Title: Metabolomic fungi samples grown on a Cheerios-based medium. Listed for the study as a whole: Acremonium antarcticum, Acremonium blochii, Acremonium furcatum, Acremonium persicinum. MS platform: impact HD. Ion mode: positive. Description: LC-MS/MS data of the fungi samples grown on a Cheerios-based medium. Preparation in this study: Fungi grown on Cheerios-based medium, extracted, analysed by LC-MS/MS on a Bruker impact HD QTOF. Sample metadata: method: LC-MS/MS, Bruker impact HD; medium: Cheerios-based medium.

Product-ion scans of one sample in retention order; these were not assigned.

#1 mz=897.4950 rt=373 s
(123.041,1)
(139.075,1)
(145.085,1)
(181.086,1)
(183.065,1)
(195.099,1)
(221.116,1)
(237.110,1)
(255.127,1)
(311.143,1)
(327.143,1)
(329.205,1)
(399.200,1)
(403.198,1)
(449.254,1)
(497.250,1)
(516.333,1)
(549.344,1)
(550.334,1)
(609.336,1)
(665.370,1)
(753.418,5)
(754.423,2)
(755.416,1)
(835.495,1)
(836.495,1)
(895.593,1)
(897.495,100)

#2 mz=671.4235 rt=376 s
(123.042,7)
(137.060,3)
(151.073,3)
(181.086,4)
(195.101,3)
(209.080,6)
(223.097,3)
(237.111,3)
(253.105,3)
(255.122,3)
(267.122,3)
(329.157,3)
(341.159,3)
(360.216,61)
(361.218,14)
(407.241,61)
(408.245,15)
(615.363,3)
(669.413,3)
(671.426,100)

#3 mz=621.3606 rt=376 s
(123.043,1)
(455.986,1)
(476.000,1)
(477.992,1)
(519.293,5)
(520.300,1)
(521.309,7)
(522.311,2)
(540.007,2)
(558.018,1)
(565.299,3)
(566.300,1)
(618.360,1)
(619.440,1)
(621.361,100)

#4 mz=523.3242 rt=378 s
(465.247,10)
(466.247,4)
(467.260,4)
(521.310,100)
(523.325,85)

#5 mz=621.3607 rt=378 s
(97.067,7)
(122.097,8)
(123.043,16)
(123.081,7)
(137.058,13)
(181.084,12)
(193.084,10)
(197.080,10)
(209.077,7)
(237.112,6)
(253.106,10)
(310.311,10)
(311.149,7)
(393.972,21)
(415.973,10)
(455.997,14)
(475.993,23)
(477.988,33)
(540.006,73)
(541.011,15)
(558.017,17)
(618.365,11)
(618.423,9)
(618.465,7)
(619.285,9)
(619.368,13)
(619.438,15)
(621.360,100)

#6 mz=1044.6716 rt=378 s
(123.041,8)
(123.081,5)
(137.059,6)
(181.083,5)
(195.101,7)
(197.079,7)
(209.079,8)
(237.110,7)
(253.108,5)
(255.123,6)
(415.193,5)
(459.219,7)
(461.240,7)
(463.283,22)
(464.281,6)
(465.213,4)
(465.247,4)
(467.231,8)
(515.250,5)
(517.275,5)
(521.311,13)
(602.367,42)
(603.373,14)
(604.382,100)
(605.386,28)
(606.388,11)
(671.434,5)
(1041.651,5)

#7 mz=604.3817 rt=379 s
(546.305,12)
(548.317,5)
(602.367,100)
(604.381,51)

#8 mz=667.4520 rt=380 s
(181.086,5)
(237.110,5)
(245.130,9)
(273.124,10)
(319.204,5)
(333.182,5)
(347.197,25)
(348.202,6)
(375.193,39)
(376.191,7)
(393.198,5)
(421.270,17)
(449.265,100)
(450.270,26)
(451.268,5)
(523.337,21)
(524.341,8)
(607.434,6)

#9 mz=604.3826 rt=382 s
(123.043,10)
(179.067,3)
(181.086,4)
(195.100,3)
(197.079,4)
(209.080,4)
(211.093,2)
(237.090,3)
(237.109,3)
(239.089,3)
(255.119,5)
(267.124,3)
(279.101,3)
(279.158,3)
(329.159,5)
(353.178,4)
(423.288,3)
(474.250,3)
(521.395,6)
(543.376,8)
(544.383,3)
(546.309,4)
(548.315,8)
(549.321,4)
(601.441,3)
(602.366,27)
(602.446,3)
(604.381,100)

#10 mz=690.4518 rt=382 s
(97.066,22)
(123.043,81)
(137.058,53)
(179.068,23)
(181.085,63)
(183.061,23)
(193.086,25)
(197.079,50)
(209.082,27)
(223.095,24)
(235.130,28)
(237.109,35)
(255.124,58)
(269.136,22)
(271.116,22)
(279.102,23)
(295.112,30)
(311.148,36)
(313.166,26)
(329.161,89)
(341.160,24)
(351.165,44)
(353.186,29)
(381.188,25)
(387.199,48)
(409.256,30)
(687.480,43)
(690.449,100)

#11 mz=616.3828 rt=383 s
(137.058,1)
(246.148,1)
(486.249,1)
(504.258,1)
(560.319,8)
(561.322,3)
(562.333,4)
(563.340,1)
(613.440,1)
(616.383,100)

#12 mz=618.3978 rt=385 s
(123.043,2)
(181.087,2)
(329.158,3)
(369.175,2)
(393.971,2)
(477.992,3)
(540.007,6)
(560.321,4)
(562.334,9)
(563.337,3)
(615.455,4)
(616.381,54)
(618.397,100)

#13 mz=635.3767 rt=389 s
(123.043,10)
(181.085,6)
(187.078,7)
(205.085,6)
(209.084,7)
(211.096,6)
(233.082,14)
(251.094,44)
(252.096,6)
(255.120,7)
(269.104,33)
(270.105,7)
(325.071,36)
(325.163,8)
(326.075,6)
(329.161,10)
(353.067,10)
(371.076,58)
(372.081,10)
(463.233,9)
(515.337,6)
(575.354,28)
(576.359,14)
(632.411,21)
(632.486,6)
(633.421,13)
(633.459,14)
(635.377,100)

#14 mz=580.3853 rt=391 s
(184.099,3)
(202.124,7)
(228.103,7)
(246.114,5)
(260.166,3)
(274.108,5)
(276.198,4)
(302.177,27)
(303.178,5)
(304.191,5)
(306.172,3)
(308.186,3)
(320.188,3)
(330.170,17)
(331.174,4)
(348.182,15)
(362.233,17)
(363.237,4)
(376.249,11)
(404.245,31)
(405.248,8)
(422.258,5)
(478.318,23)
(479.322,8)
(506.311,5)
(524.323,9)
(525.325,3)
(580.385,100)

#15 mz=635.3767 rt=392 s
(123.042,15)
(137.059,9)
(138.065,12)
(139.074,9)
(179.070,10)
(181.085,14)
(195.099,9)
(205.088,14)
(209.082,13)
(223.098,16)
(233.082,25)
(251.091,57)
(252.097,9)
(255.126,12)
(269.101,19)
(295.155,8)
(308.152,9)
(313.161,9)
(323.148,9)
(325.162,11)
(329.159,13)
(460.267,11)
(572.396,20)
(573.394,14)
(575.356,16)
(632.414,100)
(633.418,53)
(635.378,64)

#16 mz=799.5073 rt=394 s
(123.041,4)
(137.059,2)
(181.086,2)
(184.074,29)
(185.077,2)
(197.079,2)
(209.080,2)
(251.125,2)
(255.121,2)
(267.121,1)
(279.158,13)
(280.160,1)
(283.117,1)
(360.217,2)
(407.244,3)
(408.242,1)
(429.205,2)
(577.346,1)
(578.353,2)
(663.409,14)
(664.410,5)
(665.415,2)
(743.448,4)
(744.450,1)
(780.555,3)
(781.553,2)
(797.490,5)
(799.507,100)

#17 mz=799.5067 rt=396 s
(151.074,3)
(184.074,10)
(219.123,3)
(279.159,4)
(407.241,42)
(408.246,10)
(488.299,32)
(489.303,10)
(663.409,11)
(664.409,4)
(799.507,100)

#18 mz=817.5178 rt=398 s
(123.043,2)
(137.058,2)
(181.086,1)
(184.074,1)
(193.083,1)
(195.100,1)
(197.081,1)
(209.081,1)
(211.095,1)
(223.095,1)
(237.109,1)
(239.092,1)
(267.122,1)
(269.136,1)
(285.185,1)
(295.153,1)
(369.192,1)
(372.180,1)
(390.195,1)
(409.311,4)
(410.316,2)
(441.216,1)
(756.460,1)
(761.456,3)
(762.461,2)
(814.530,1)
(815.523,1)
(817.517,100)

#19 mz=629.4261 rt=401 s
(123.043,26)
(161.059,30)
(175.076,30)
(181.084,17)
(193.085,14)
(195.103,14)
(197.079,13)
(203.072,74)
(221.082,53)
(231.066,16)
(237.110,18)
(249.078,21)
(249.148,26)
(263.127,15)
(277.145,100)
(278.150,23)
(279.154,14)
(284.153,13)
(293.068,22)
(295.081,13)
(295.154,17)
(305.140,56)
(323.151,15)
(329.156,13)
(351.219,24)
(379.213,31)
(627.390,18)
(627.457,12)

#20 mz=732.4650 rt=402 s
(123.044,3)
(137.059,2)
(171.065,1)
(177.089,1)
(181.085,1)
(183.061,1)
(197.078,1)
(209.078,2)
(237.114,1)
(255.120,2)
(267.120,1)
(269.135,1)
(279.121,2)
(295.149,1)
(306.170,2)
(311.149,1)
(341.157,1)
(369.189,1)
(477.319,8)
(478.325,2)
(602.335,1)
(672.438,1)
(674.386,2)
(676.403,5)
(677.411,2)
(729.495,1)
(730.449,19)
(732.465,100)

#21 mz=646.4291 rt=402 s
(123.044,7)
(137.056,5)
(181.084,9)
(195.102,7)
(209.078,5)
(216.137,5)
(223.096,7)
(234.151,9)
(235.131,5)
(255.122,9)
(262.142,7)
(280.155,13)
(281.157,8)
(283.120,6)
(329.159,10)
(341.160,6)
(474.286,9)
(477.323,5)
(534.302,7)
(584.393,7)
(586.408,32)
(587.413,13)
(589.372,7)
(590.399,5)
(643.457,6)
(643.502,5)
(644.414,20)
(646.430,100)

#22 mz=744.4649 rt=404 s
(123.043,1)
(295.118,1)
(295.154,1)
(477.319,1)
(614.327,1)
(632.335,1)
(685.478,1)
(688.400,6)
(689.408,2)
(690.417,4)
(691.420,1)
(744.465,100)

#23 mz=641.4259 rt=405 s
(187.077,29)
(189.092,19)
(207.102,16)
(215.072,47)
(217.087,30)
(219.066,66)
(233.082,85)
(234.085,15)
(235.097,38)
(243.067,28)
(245.082,20)
(261.077,84)
(263.092,90)
(264.097,17)
(275.129,40)
(279.088,95)
(289.072,20)
(289.145,55)
(297.099,15)
(307.083,100)
(308.087,17)
(317.140,83)
(318.144,16)
(325.093,21)
(335.151,30)
(381.156,16)
(391.213,20)
(639.387,42)

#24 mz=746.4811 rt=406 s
(318.173,4)
(377.326,8)
(684.444,5)
(685.476,11)
(686.476,4)
(688.403,4)
(744.465,100)
(746.481,53)

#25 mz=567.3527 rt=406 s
(123.042,30)
(137.061,13)
(159.082,13)
(173.062,16)
(187.076,61)
(189.090,13)
(191.072,27)
(205.087,24)
(207.099,13)
(215.072,88)
(216.074,13)
(219.066,15)
(233.083,41)
(235.099,14)
(235.133,12)
(243.066,35)
(261.078,30)
(261.152,17)
(263.090,14)
(279.087,12)
(289.144,100)
(290.149,24)
(307.085,19)
(307.153,16)
(309.134,11)
(317.140,54)
(335.151,11)
(393.299,15)

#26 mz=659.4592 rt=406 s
(151.074,11)
(215.071,19)
(228.140,15)
(233.083,8)
(246.150,31)
(256.134,9)
(261.078,11)
(266.152,8)
(274.146,33)
(279.159,70)
(289.145,34)
(292.156,63)
(293.159,10)
(310.166,16)
(317.139,23)
(363.217,17)
(391.211,23)
(407.243,25)
(426.262,10)
(486.284,35)
(487.288,8)
(521.309,11)
(533.272,20)
(546.304,26)
(598.409,52)
(599.414,23)
(607.345,100)
(608.353,12)

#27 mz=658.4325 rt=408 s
(215.072,6)
(228.140,5)
(233.084,3)
(246.151,12)
(256.137,4)
(261.079,4)
(274.146,10)
(275.144,3)
(279.159,12)
(289.145,14)
(292.155,24)
(293.159,4)
(307.083,3)
(310.166,6)
(317.140,8)
(363.219,4)
(391.214,7)
(407.244,4)
(426.262,4)
(486.283,10)
(487.288,3)
(538.386,5)
(546.305,7)
(547.311,3)
(598.409,18)
(599.417,7)
(607.346,14)
(658.429,100)

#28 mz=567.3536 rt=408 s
(123.042,9)
(123.080,8)
(175.112,7)
(181.085,8)
(193.087,8)
(197.081,8)
(202.124,54)
(209.079,15)
(215.072,14)
(220.134,26)
(221.118,9)
(223.095,8)
(230.122,13)
(235.130,7)
(248.130,100)
(249.130,11)
(266.140,66)
(267.123,9)
(267.141,10)
(289.145,9)
(317.143,8)
(323.150,8)
(329.160,7)
(348.141,7)
(400.247,28)
(460.268,32)
(512.372,22)
(565.336,8)

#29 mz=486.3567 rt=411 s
(121.062,5)
(122.098,3)
(123.043,16)
(123.083,4)
(124.049,3)
(137.059,11)
(165.052,3)
(179.107,3)
(181.083,4)
(183.064,5)
(193.084,3)
(195.100,4)
(197.081,3)
(209.080,10)
(223.094,6)
(235.130,3)
(237.110,5)
(239.094,3)
(253.105,4)
(255.125,5)
(262.108,10)
(283.118,5)
(295.156,3)
(374.230,39)
(375.236,7)
(431.349,4)
(483.384,3)
(486.357,100)

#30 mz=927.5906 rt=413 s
(123.041,2)
(137.058,2)
(151.074,4)
(181.086,2)
(195.102,1)
(219.124,6)
(220.124,1)
(237.112,1)
(251.127,1)
(266.150,4)
(279.158,8)
(280.160,2)
(291.145,2)
(347.209,3)
(360.217,1)
(407.243,13)
(408.246,3)
(455.233,1)
(488.300,2)
(491.337,1)
(535.322,2)
(616.383,10)
(617.386,6)
(659.458,1)
(663.409,5)
(664.413,2)
(925.582,1)
(927.590,100)

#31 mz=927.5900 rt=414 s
(91.041,1)
(123.041,1)
(138.067,1)
(151.074,2)
(176.070,1)
(181.086,2)
(219.124,6)
(220.129,1)
(237.116,1)
(253.106,1)
(266.151,3)
(271.120,1)
(279.158,3)
(347.206,2)
(351.176,1)
(360.221,1)
(407.241,18)
(408.247,4)
(488.297,1)
(535.325,1)
(616.382,14)
(617.386,6)
(618.393,1)
(659.463,1)
(663.409,3)
(664.409,2)
(925.619,1)
(927.589,100)

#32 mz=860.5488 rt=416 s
(804.485,3)
(805.488,1)
(858.533,8)
(860.549,100)

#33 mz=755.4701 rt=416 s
(123.043,1)
(137.058,1)
(179.109,1)
(181.086,1)
(184.073,1)
(195.102,1)
(197.080,1)
(209.081,1)
(223.097,1)
(237.113,1)
(255.120,1)
(267.122,1)
(283.125,1)
(295.153,1)
(319.090,1)
(323.151,1)
(341.161,1)
(369.197,1)
(381.188,1)
(383.171,1)
(385.183,1)
(397.186,1)
(399.200,1)
(625.339,1)
(699.410,3)
(700.408,2)
(753.457,2)
(755.471,100)

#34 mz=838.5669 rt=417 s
(328.156,10)
(338.141,24)
(339.142,7)
(356.151,30)
(358.166,8)
(374.161,18)
(384.146,51)
(385.148,10)
(402.156,100)
(403.158,23)
(412.212,10)
(420.166,35)
(421.170,7)
(430.151,21)
(440.209,17)
(448.161,44)
(449.165,11)
(458.218,41)
(459.221,15)
(476.228,11)
(504.226,20)
(505.227,8)
(514.281,31)
(515.283,11)
(532.292,12)
(578.293,7)
(588.353,8)
(634.360,11)

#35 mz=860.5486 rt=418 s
(804.487,3)
(805.488,1)
(858.534,31)
(860.548,100)

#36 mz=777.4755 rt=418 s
(123.044,1)
(181.083,1)
(184.076,1)
(195.102,1)
(237.114,1)
(249.112,1)
(255.124,1)
(277.108,2)
(288.166,1)
(295.118,2)
(309.132,1)
(329.158,1)
(334.169,2)
(351.184,1)
(387.203,1)
(459.213,1)
(647.342,1)
(714.492,2)
(715.494,1)
(717.449,1)
(718.493,1)
(721.412,5)
(722.416,3)
(723.426,3)
(724.435,1)
(774.511,13)
(775.517,9)
(777.476,100)

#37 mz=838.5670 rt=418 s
(310.144,29)
(328.155,19)
(338.142,55)
(339.143,16)
(356.150,37)
(367.174,14)
(374.159,23)
(384.145,57)
(385.154,18)
(400.143,24)
(402.157,100)
(403.158,28)
(412.215,31)
(413.220,13)
(420.168,30)
(430.151,27)
(430.224,14)
(440.211,36)
(448.164,39)
(456.203,15)
(458.220,73)
(459.223,21)
(486.287,28)
(504.227,31)
(514.282,44)
(515.286,16)
(532.287,15)
(588.356,15)

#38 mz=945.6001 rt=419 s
(123.043,1)
(137.058,1)
(179.067,1)
(181.086,1)
(195.099,1)
(197.080,1)
(209.080,2)
(223.096,1)
(253.106,1)
(267.119,1)
(283.116,1)
(295.157,1)
(307.158,1)
(323.150,1)
(335.290,1)
(343.173,1)
(397.183,1)
(407.241,3)
(408.238,1)
(471.220,1)
(477.232,1)
(591.389,1)
(860.536,1)
(889.535,1)
(941.606,5)
(942.610,5)
(943.602,3)
(945.601,100)

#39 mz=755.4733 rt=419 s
(123.042,7)
(181.085,4)
(197.081,6)
(237.111,5)
(255.120,4)
(257.084,4)
(275.096,5)
(277.111,4)
(293.103,6)
(303.089,15)
(321.101,17)
(329.145,4)
(334.169,4)
(339.108,10)
(349.092,4)
(357.135,4)
(359.151,7)
(367.104,14)
(377.160,16)
(395.171,4)
(405.228,3)
(423.165,5)
(431.213,3)
(433.223,12)
(434.228,4)
(451.235,4)
(753.450,7)
(755.470,100)

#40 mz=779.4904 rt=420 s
(295.118,2)
(721.410,2)
(723.429,5)
(724.431,2)
(777.475,35)
(779.490,100)

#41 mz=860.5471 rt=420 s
(123.042,1)
(149.059,1)
(163.113,1)
(219.176,1)
(415.176,13)
(416.180,3)
(471.238,13)
(472.243,3)
(527.302,12)
(528.306,4)
(563.229,3)
(564.229,1)
(581.242,2)
(583.365,1)
(619.290,2)
(637.305,2)
(675.353,2)
(676.357,1)
(731.419,2)
(732.413,1)
(800.526,2)
(804.481,3)
(805.486,1)
(858.533,21)
(860.548,100)

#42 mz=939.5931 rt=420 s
(181.083,1)
(255.118,1)
(268.125,1)
(281.135,1)
(293.138,1)
(329.163,1)
(407.246,1)
(472.233,1)
(494.368,1)
(528.304,1)
(593.401,1)
(637.424,1)
(937.572,1)
(939.593,100)

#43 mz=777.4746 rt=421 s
(123.044,1)
(184.075,1)
(277.109,1)
(279.156,1)
(295.119,1)
(306.172,1)
(334.163,1)
(352.177,1)
(602.368,1)
(603.355,1)
(647.340,1)
(649.355,1)
(665.347,1)
(667.372,1)
(714.490,2)
(715.491,1)
(721.410,6)
(722.415,2)
(723.428,4)
(724.429,1)
(774.510,10)
(775.516,6)
(777.475,100)

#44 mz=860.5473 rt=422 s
(123.043,5)
(137.059,4)
(139.074,2)
(179.070,2)
(181.082,3)
(195.099,3)
(197.081,3)
(237.110,4)
(253.102,2)
(255.123,2)
(266.148,2)
(269.138,2)
(281.137,3)
(283.116,2)
(311.145,2)
(369.189,3)
(379.201,2)
(387.204,2)
(397.186,2)
(407.240,3)
(441.208,2)
(459.218,2)
(535.317,3)
(800.515,2)
(804.490,4)
(857.581,3)
(858.535,17)
(860.547,100)

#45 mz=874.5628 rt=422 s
(872.547,78)
(874.561,100)

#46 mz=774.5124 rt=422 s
(123.042,6)
(137.057,7)
(184.075,5)
(209.080,5)
(221.117,3)
(255.120,3)
(257.081,6)
(270.146,3)
(277.106,7)
(288.163,5)
(295.117,6)
(306.168,4)
(331.154,4)
(334.166,11)
(352.172,6)
(397.180,3)
(405.230,6)
(433.220,7)
(602.361,4)
(654.469,4)
(712.474,4)
(714.491,17)
(715.497,11)
(721.408,9)
(722.416,4)
(723.423,11)
(772.494,14)
(774.509,100)

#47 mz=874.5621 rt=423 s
(872.548,92)
(874.562,100)

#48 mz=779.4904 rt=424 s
(123.043,1)
(295.118,2)
(649.351,1)
(723.428,4)
(724.431,2)
(776.517,1)
(777.476,9)
(779.490,100)

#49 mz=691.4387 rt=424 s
(123.042,3)
(187.077,4)
(205.086,7)
(223.097,4)
(233.083,12)
(251.093,38)
(252.095,5)
(269.103,25)
(270.106,4)
(307.153,3)
(308.151,7)
(325.165,5)
(329.158,3)
(407.243,4)
(459.272,3)
(516.330,6)
(519.292,6)
(571.398,4)
(576.353,5)
(579.317,4)
(610.468,3)
(628.454,11)
(629.457,5)
(631.418,20)
(632.427,9)
(688.476,62)
(689.480,38)
(691.438,100)

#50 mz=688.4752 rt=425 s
(123.041,5)
(137.058,4)
(181.085,5)
(205.087,7)
(223.096,4)
(233.083,6)
(244.133,3)
(251.092,29)
(252.097,4)
(255.123,6)
(269.105,10)
(290.139,4)
(308.151,10)
(325.164,5)
(329.156,3)
(385.185,3)
(407.241,6)
(516.331,8)
(517.336,4)
(519.287,3)
(576.347,6)
(577.352,3)
(628.454,17)
(629.455,9)
(631.416,8)
(632.440,4)
(686.458,17)
(688.474,100)

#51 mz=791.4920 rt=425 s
(661.355,1)
(735.430,4)
(736.433,2)
(791.492,100)
